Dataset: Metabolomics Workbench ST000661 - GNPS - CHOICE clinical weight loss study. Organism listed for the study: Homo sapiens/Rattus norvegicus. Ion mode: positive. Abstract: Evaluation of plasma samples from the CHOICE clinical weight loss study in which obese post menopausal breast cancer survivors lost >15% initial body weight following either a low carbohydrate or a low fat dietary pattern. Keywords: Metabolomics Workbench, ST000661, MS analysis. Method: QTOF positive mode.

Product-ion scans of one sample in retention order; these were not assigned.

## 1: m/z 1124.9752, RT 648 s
#mz  int [%]
261.2225  1.4
545.4554  3.0
547.4708  6.8
549.4855  4.3
571.4730  6.3
573.4865  10.3
575.5036  13.9
577.5149  1.6
597.4869  5.4
599.5024  11.1
601.5163  7.0
603.5284  1.4
825.6945  11.2
827.7101  28.4
829.7269  1.4
835.7256  1.2
851.7132  14.4
853.7263  19.5
879.7426  8.5
1107.9509  5.1
1107.9818  1.1
1124.9795  100.0

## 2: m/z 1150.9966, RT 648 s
#mz  int [%]
571.4716  2.7
573.4865  8.5
575.5031  15.9
597.4888  4.6
599.5032  20.3
601.5182  12.6
851.7112  12.8
853.7284  40.7
855.7415  3.3
877.7266  13.7
879.7454  12.0
1133.9681  9.7
1150.9955  100.0

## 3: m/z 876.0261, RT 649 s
#mz  int [%]
575.5027  52.6
576.5072  96.1
577.5180  42.2
578.5222  84.8
601.5176  45.2
602.5219  100.0
603.5341  4.7
604.5384  9.1
858.7616  18.2

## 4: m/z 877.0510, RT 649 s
#mz  int [%]
575.5035  14.4
576.5060  5.9
577.5181  100.0
578.5223  5.5
579.5296  14.7
602.5216  5.1
603.5341  71.4
859.7697  4.7

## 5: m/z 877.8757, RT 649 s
#mz  int [%]
575.5041  6.7
576.5067  13.7
577.5187  59.7
578.5227  100.0
579.5338  8.7
580.5379  10.8
603.5331  39.5
604.5385  69.0
860.7731  4.9

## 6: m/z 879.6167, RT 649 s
#mz  int [%]
577.5193  58.8
578.5234  94.6
579.5350  48.8
580.5383  78.1
605.5510  54.9
606.5547  100.0

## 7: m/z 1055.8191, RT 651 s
#mz  int [%]
116.9690  5.2
195.0352  83.3
1055.8103  100.0

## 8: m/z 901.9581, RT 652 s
#mz  int [%]
599.5021  4.1
600.5063  8.6
601.5189  53.7
602.5231  100.0
603.5349  34.6
604.5375  61.7
884.7785  22.9

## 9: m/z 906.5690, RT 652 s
#mz  int [%]
575.5011  11.6
576.5055  11.1
577.5118  6.8
603.5330  58.3
604.5387  100.0
605.5465  82.5
606.5540  85.4
607.5609  52.4
608.5687  34.9
609.5715  10.6
631.5621  14.9
632.5693  15.7
633.5699  4.4
904.8374  7.4

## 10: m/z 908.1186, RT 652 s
#mz  int [%]
576.5070  5.0
577.5128  12.0
578.5165  11.2
603.5353  10.2
604.5381  44.8
605.5428  90.9
606.5482  100.0
607.5578  77.0
608.5621  72.8
609.5723  29.1
610.5762  21.7
632.5694  6.4
633.5743  13.0
634.5784  13.4
890.8143  5.6

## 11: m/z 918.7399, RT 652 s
#mz  int [%]
575.5038  4.5
591.5346  15.0
603.5350  61.1
605.5496  16.3
617.5510  22.6
619.5660  100.0
621.5818  9.8
631.5662  15.4
645.5814  7.6
901.8214  4.4

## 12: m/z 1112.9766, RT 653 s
#mz  int [%]
559.4724  3.8
561.4847  6.1
573.4868  6.1
575.5016  13.3
577.5212  3.0
585.4855  2.0
597.4871  1.9
599.5010  11.3
601.5173  16.1
603.5359  4.0
605.5477  2.2
629.5474  5.2
631.5601  3.4
655.5660  2.8
657.5785  13.2
659.5936  17.1
683.5919  2.4
685.6112  2.5
813.6964  11.7
815.7106  14.0
827.7144  2.8
839.7108  21.6
841.7253  7.2
853.7250  8.1
867.7436  3.2
939.8339  3.8
1095.9581  5.1
1112.9772  100.0

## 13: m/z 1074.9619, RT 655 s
#mz  int [%]
519.4424  4.9
521.4564  10.9
523.4720  13.7
545.4554  5.7
547.4714  11.0
549.4861  11.5
551.5057  6.6
573.4866  8.9
575.5038  12.7
577.5197  9.7
599.5048  5.3
601.5162  5.5
603.5317  4.4
605.5468  1.8
683.5977  2.2
685.6133  9.5
773.6611  3.8
775.6813  6.1
777.6922  4.2
801.6957  37.8
803.7112  2.0
829.7233  13.7
857.7563  2.1
1057.9299  6.1
1074.9626  100.0

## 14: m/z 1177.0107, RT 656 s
#mz  int [%]
261.2216  1.3
337.2759  1.2
547.4706  2.0
549.4863  3.9
571.4690  0.9
573.4874  7.8
575.5029  14.7
577.5197  7.8
597.4894  5.6
599.5018  16.9
601.5200  11.2
603.5323  3.2
623.5031  2.4
625.5157  1.2
827.7148  2.8
829.7286  5.1
837.7374  1.0
853.7272  4.4
855.7441  21.4
861.7341  1.1
877.7278  15.5
879.7458  20.5
881.7601  2.5
903.7431  10.9
905.7594  1.3
1159.9860  7.9
1177.0117  100.0

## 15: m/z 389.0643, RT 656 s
#mz  int [%]
116.9691  37.7
134.9790  5.7
195.0368  100.0
371.0554  18.1
389.0654  4.9

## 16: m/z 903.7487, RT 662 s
#mz  int [%]
601.5184  12.0
602.5233  26.1
603.5343  57.3
604.5381  100.0
605.5479  14.3
606.5521  23.3
886.7900  9.1

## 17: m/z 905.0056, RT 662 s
#mz  int [%]
577.5187  7.0
602.5211  6.2
603.5338  71.4
604.5381  26.7
605.5474  100.0
606.5521  6.5
607.5615  12.9
631.5652  8.7
887.8001  6.4

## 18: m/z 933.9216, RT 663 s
#mz  int [%]
575.5032  21.4
576.5068  31.9
577.5179  5.3
578.5220  7.8
603.5339  53.5
604.5375  75.0
605.5503  27.6
606.5523  41.4
631.5657  38.6
632.5690  62.2
633.5807  68.8
634.5838  100.0
635.5997  30.7
636.6003  49.8
659.5971  19.9
660.6003  42.8
662.6177  5.4
688.6321  5.0
916.8408  12.8
930.9026  6.6

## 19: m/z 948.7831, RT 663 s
#mz  int [%]
265.2528  2.7
491.3734  2.5
575.5005  8.3
576.5070  11.4
578.5203  2.6
601.5201  3.5
603.5333  29.6
604.5385  23.8
605.5474  9.7
606.5515  13.3
615.4990  14.4
631.4973  3.3
631.5653  12.7
632.5693  21.7
633.5770  26.4
634.5834  28.4
635.5955  10.5
636.5952  20.1
648.5961  3.0
649.6036  3.2
651.5334  2.6
659.5971  6.9
660.5998  14.8
688.6318  2.7
773.6276  11.0
879.7506  3.3
897.7505  7.7
948.7891  100.0

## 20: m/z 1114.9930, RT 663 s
#mz  int [%]
547.4758  2.1
549.4881  2.5
551.5004  1.9
559.4715  3.5
561.4872  7.0
563.5030  6.9
573.4904  4.3
575.5027  13.0
577.5171  8.9
585.4870  5.3
587.5070  3.0
589.5225  2.8
599.5031  5.3
601.5197  4.5
603.5356  3.3
815.7090  9.5
817.7310  3.6
827.7152  2.2
829.7288  2.1
841.7288  39.9
843.7416  2.2
855.7464  9.4
858.7473  1.8
869.7527  3.6
1097.9690  2.9
1114.9946  100.0

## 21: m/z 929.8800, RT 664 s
#mz  int [%]
578.5229  5.0
598.4976  4.3
599.5021  8.1
600.5108  11.4
601.5180  35.8
602.5240  63.7
603.5359  17.7
604.5383  28.7
606.5530  4.6
613.4831  4.7
614.4815  6.7
627.5388  6.4
628.5410  20.4
629.5511  45.8
630.5535  100.0
631.5673  38.0
632.5689  70.7
655.5663  4.3
656.5673  6.0
876.7205  4.2
878.7322  9.8
894.7266  9.6
894.7977  5.5
911.7629  8.4
912.8098  39.3

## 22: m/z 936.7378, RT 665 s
#mz  int [%]
550.4920  2.3
575.4968  3.6
576.4933  2.7
577.5116  7.8
578.5121  8.1
579.5142  3.8
604.5371  6.4
605.5399  9.8
606.5430  15.3
607.5426  4.2
607.5658  3.1
608.5541  3.3
632.5724  4.4
633.5744  8.7
634.5777  14.0
635.5880  17.6
636.5881  17.8
637.6031  19.1
638.6059  15.7
639.6078  10.3
660.5997  2.4
661.6067  6.9
662.6019  7.9
663.6057  6.1
848.6635  2.4
918.7247  4.9
933.9276  3.0
936.7349  100.0

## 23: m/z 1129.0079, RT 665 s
#mz  int [%]
547.4708  5.0
549.4884  17.5
551.5035  9.5
573.4879  20.3
575.5035  73.6
577.5192  32.7
599.5039  9.7
601.5197  42.4
603.5345  15.0
829.7283  44.2
831.7438  35.1
855.7443  84.9
857.7584  15.3
883.7763  6.1
1111.9836  19.2
1129.0111  100.0

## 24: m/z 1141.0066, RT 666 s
#mz  int [%]
549.4893  2.5
561.4879  3.0
563.5039  2.1
573.4883  4.3
575.5044  12.8
577.5192  8.4
585.4890  4.7
587.5054  6.7
589.5175  5.0
597.4879  1.8
599.5016  6.5
601.5197  12.1
603.5328  6.0
829.7264  4.9
831.7435  3.9
839.7133  2.0
841.7280  14.6
843.7430  7.8
853.7270  6.1
855.7448  9.9
857.7572  2.5
867.7445  30.0
869.7584  3.9
881.7602  4.0
883.7700  2.3
884.7724  2.1
1123.9922  2.4
1141.0123  100.0

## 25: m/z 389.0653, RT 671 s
#mz  int [%]
116.9687  32.8
134.9787  5.3
195.0364  100.0
371.0547  16.7
389.0664  5.1

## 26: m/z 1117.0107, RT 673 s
#mz  int [%]
547.4666  1.3
549.4863  3.9
551.5005  3.9
561.4873  5.8
563.5035  7.8
565.5154  3.2
573.4858  2.5
575.5011  8.7
577.5191  18.0
579.5280  1.4
587.5024  10.8
589.5158  4.3
599.5050  2.3
601.5172  6.6
603.5315  3.0
615.5322  3.8
699.6233  1.9
701.6452  5.7
815.7087  3.5
817.7241  6.0
819.7427  1.4
825.7272  1.7
829.7235  2.8
843.7420  28.5
857.7586  3.0
871.7714  2.5
1099.9791  3.7
1117.0096  100.0

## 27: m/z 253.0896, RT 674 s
#mz  int [%]
59.0652  42.2
116.9692  85.7
134.9787  6.7
195.0371  100.0
253.0904  7.2

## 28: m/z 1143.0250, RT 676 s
#mz  int [%]
551.5057  3.8
573.4875  2.5
575.5026  16.7
577.5206  16.1
587.5040  7.9
589.5172  7.2
591.5324  4.6
599.5036  3.9
601.5187  8.0
603.5341  10.8
605.5491  2.5
613.5213  7.9
615.5334  2.1
831.7407  5.8
841.7255  4.0
843.7444  8.8
845.7585  3.0
855.7386  8.0
857.7597  9.7
869.7605  46.7
883.7723  2.2
886.7844  2.5
1125.9968  2.7
1143.0261  100.0

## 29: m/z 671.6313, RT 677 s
#mz  int [%]
83.0881  0.9
95.0881  2.4
95.1039  1.5
97.1014  1.0
191.1618  1.4
369.3460  6.7
671.6370  100.0

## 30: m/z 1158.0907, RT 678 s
#mz  int [%]
575.5029  26.3
576.5070  25.3
577.5200  44.6
578.5229  42.3
601.5196  59.4
602.5235  61.4
603.5355  58.7
604.5384  61.7
605.5472  6.2
606.5517  5.0
855.7433  6.0
856.7464  17.9
857.7590  41.0
858.7628  100.0
859.7731  7.5
860.7785  19.7
883.7742  23.5
884.7778  70.1
1141.0189  31.4
1154.3633  4.1

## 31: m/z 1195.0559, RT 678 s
#mz  int [%]
575.5060  4.2
576.5087  4.0
577.5186  9.0
578.5224  6.3
599.5032  2.7
601.5184  15.7
602.5220  8.4
603.5339  15.0
604.5372  9.9
605.5457  1.7
613.5180  8.2
615.5355  8.6
617.5505  4.3
856.7458  3.4
857.7607  6.2
858.7625  13.7
859.7817  2.0
860.7792  3.0
877.7595  3.0
881.7513  1.9
883.7740  3.3
884.7757  8.4
893.7497  2.2
895.7736  38.1
897.7903  20.7
921.7924  3.7
1178.0359  5.3
1195.0565  100.0

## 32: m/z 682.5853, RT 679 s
#mz  int [%]
155.1658  3.6
165.0890  6.1
166.0930  1.9
383.1448  4.3
383.3050  1.4
409.3267  13.9
418.3093  1.5
428.3649  4.5
488.4094  4.8
495.2620  6.5
577.5153  19.3
663.6401  1.9
682.5842  100.0

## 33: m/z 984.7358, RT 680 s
#mz  int [%]
517.4242  4.8
545.4759  9.8
599.4985  48.1
601.5222  100.0
603.5286  12.9
605.5452  5.2
606.5524  5.2
663.6179  11.7
663.6520  5.4
685.6135  61.6
687.4095  7.3
687.6326  78.9
689.6420  35.1
711.6417  8.4
838.6167  8.1
951.8796  8.6
967.8772  13.1
969.8518  13.1
969.8890  49.1
969.9181  4.4

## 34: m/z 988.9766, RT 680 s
#mz  int [%]
576.5060  4.2
601.5187  32.9
602.5226  82.5
603.5259  73.1
687.6279  22.2
688.6321  74.9
689.6367  100.0
690.6474  72.1
691.6505  86.1
715.6523  6.1
953.8768  5.6
971.8912  29.8
985.7752  6.5

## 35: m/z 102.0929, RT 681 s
#mz  int [%]
60.0490  100.0
102.0935  53.3

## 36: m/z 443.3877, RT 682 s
#mz  int [%]
57.0752  2.4
81.0783  2.9
83.0889  2.9
91.0585  4.1
137.0910  5.0
149.0982  5.0
151.0650  3.9
151.1473  2.6
159.1170  1.3
163.1449  5.5
165.0905  30.5
173.1334  4.2
177.0963  9.9
187.1109  2.9
189.1289  2.9
191.1069  3.0
205.1199  25.4
219.1423  6.3
249.1158  6.7
249.1503  5.1
249.2539  3.4
289.2255  2.7
361.2845  4.1
401.3449  6.4
415.3598  3.3
425.3452  32.2
443.3848  100.0

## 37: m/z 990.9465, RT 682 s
#mz  int [%]
411.3827  4.1
575.5061  14.7
577.5175  10.1
589.5178  6.1
602.5245  11.3
603.5310  86.1
604.5308  30.5
605.5415  19.6
673.6183  15.4
675.6263  100.0
677.6451  21.0
687.6153  4.5
687.6398  5.1
688.6274  7.5
689.6375  24.0
690.6400  43.2
691.6434  42.2
692.6520  31.3
693.6592  19.0
701.6455  22.4
719.6774  5.4
905.7506  4.4
908.7768  4.7
973.8955  10.9

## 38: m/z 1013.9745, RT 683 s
#mz  int [%]
599.5041  35.9
600.5078  49.3
601.5190  7.0
602.5225  10.6
628.5374  4.2
713.6452  8.2
714.6470  17.9
715.6605  48.4
716.6637  100.0
718.6774  5.3
978.8911  5.5
996.9041  51.9
1010.7034  4.4

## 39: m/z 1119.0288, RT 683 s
#mz  int [%]
277.2534  0.8
313.2722  1.0
537.4843  1.4
549.4900  2.1
551.5031  16.8
561.4901  1.6
563.5032  5.8
565.5223  7.5
575.5060  3.6
577.5198  12.0
579.5362  3.2
589.5195  14.2
591.5345  3.9
599.5027  4.0
603.5389  2.9
605.5520  2.2
715.6681  0.9
741.6763  9.5
765.6837  0.8
817.7315  2.7
819.7452  5.0
831.7455  3.6
845.7606  17.7
859.7719  1.4
1021.9197  1.4
1058.8472  1.1
1102.0016  5.1
1119.0262  100.0

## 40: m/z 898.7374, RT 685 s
#mz  int [%]
599.5031  61.1
600.5085  4.2
601.5181  100.0
603.5316  4.4
881.7585  33.1

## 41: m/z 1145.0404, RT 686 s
#mz  int [%]
551.4987  3.7
563.5077  1.6
565.5178  1.4
575.5023  4.7
577.5179  17.9
579.5314  1.3
587.5033  2.8
589.5179  10.8
591.5365  7.0
601.5195  5.0
603.5325  3.5
605.5452  3.4
615.5339  16.8
843.7376  3.2
845.7568  6.2
847.7722  1.6
853.7637  2.2
857.7594  4.1
871.7731  27.2
1043.9032  1.1
1128.0154  2.7
1145.0410  100.0

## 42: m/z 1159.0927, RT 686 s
#mz  int [%]
575.5054  8.5
577.5193  83.1
601.5178  4.8
603.5347  100.0
605.5488  15.7
857.7570  8.9
859.7751  50.2
885.7898  42.1
1142.0286  20.7

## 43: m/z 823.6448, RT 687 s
#mz  int [%]
247.1328  0.7
519.4385  0.5
522.4593  0.8
523.4715  3.5
524.4742  6.4
541.3823  0.5
543.4062  0.7
549.4868  5.9
550.4918  11.5
551.5032  1.7
552.5077  2.2
567.3989  1.3
577.5177  3.8
578.5193  8.3
599.5020  0.9
821.0359  0.6
823.6422  100.0

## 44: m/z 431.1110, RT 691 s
#mz  int [%]
116.9688  23.4
195.0365  74.5
237.0837  100.0
431.1124  6.0

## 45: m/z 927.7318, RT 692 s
#mz  int [%]
315.2653  1.8
577.5198  4.5
578.5201  7.4
593.5830  1.7
599.5076  3.6
600.5127  3.5
601.5160  4.0
602.5170  6.9
603.5298  2.4
604.5346  4.3
606.5570  7.0
625.5235  2.2
626.5378  4.2
627.5351  5.5
628.5372  13.6
629.5482  5.2
630.5552  12.2
654.5524  5.6
671.5112  2.1
689.6297  1.6
689.6577  2.5
769.5989  1.5
825.6146  4.4
892.7833  2.7
909.7147  1.7
910.7087  1.9
910.7895  14.4
927.7335  100.0

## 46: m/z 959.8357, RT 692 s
#mz  int [%]
523.4858  18.0
575.5067  29.7
576.5095  28.8
577.5184  12.1
601.5117  35.1
602.5270  65.1
603.5328  40.7
604.5341  15.9
630.5459  9.9
631.5636  19.7
632.5723  20.8
636.5953  13.2
659.5933  42.8
659.6304  13.4
660.5970  100.0
661.6136  70.1
662.6100  67.8
662.6535  10.1
663.6322  35.6
685.6154  13.7
686.6239  53.0
813.6036  12.4
877.7305  48.1
908.7870  15.8
918.7201  10.6
936.7475  12.0
941.7240  18.7
942.8699  30.8

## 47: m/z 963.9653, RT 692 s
#mz  int [%]
549.4885  5.6
550.4921  7.5
577.5196  56.1
578.5231  80.0
605.5505  6.1
606.5533  10.3
661.6132  5.8
662.6160  13.4
663.6290  41.1
664.6324  86.0
689.6445  41.8
690.6487  100.0
692.6647  4.4
718.6794  8.6

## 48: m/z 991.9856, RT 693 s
#mz  int [%]
576.5044  10.1
577.5110  15.2
578.5129  9.2
603.5367  9.2
604.5376  39.8
605.5419  65.6
606.5432  41.6
688.6286  7.5
689.6365  26.5
690.6459  60.8
691.6511  100.0
692.6547  97.3
693.6649  25.1
694.6693  20.1
716.6631  5.5
717.6640  15.4
718.6661  18.6
967.8650  6.9
974.9111  6.7

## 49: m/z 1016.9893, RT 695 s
#mz  int [%]
576.5049  5.4
601.5188  29.4
602.5222  74.9
603.5256  61.5
604.5378  6.6
605.5390  5.5
630.5533  4.3
689.6359  4.0
715.6578  21.2
716.6628  68.8
717.6681  100.0
718.6788  70.6
719.6817  85.3
742.6790  4.9
743.6809  7.6
981.9101  4.2
999.9216  28.1
1013.7210  7.3

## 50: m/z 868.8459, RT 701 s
#mz  int [%]
262.2535  14.4
263.2407  0.8
264.2693  3.8
265.2681  0.8
287.2362  1.1
337.2759  1.6
392.3870  0.9
521.4561  1.0
523.4761  1.1
547.4724  10.1
569.4565  1.4
571.4716  11.3
573.4866  5.7
581.5375  1.0
586.5949  1.5
597.4871  4.6
599.5031  4.6
601.5212  2.3
612.6078  16.4
614.6223  1.3
623.5080  1.7
833.7009  1.0
850.6061  1.0
850.6953  0.9
851.7146  8.8
865.9818  1.4
866.1051  0.9
868.8465  100.0

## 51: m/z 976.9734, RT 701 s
#mz  int [%]
563.5039  5.9
577.5193  85.3
591.5359  8.7
605.5504  24.2
675.6298  24.8
677.6449  100.0
689.6459  8.3
703.6606  97.1
717.6767  5.3
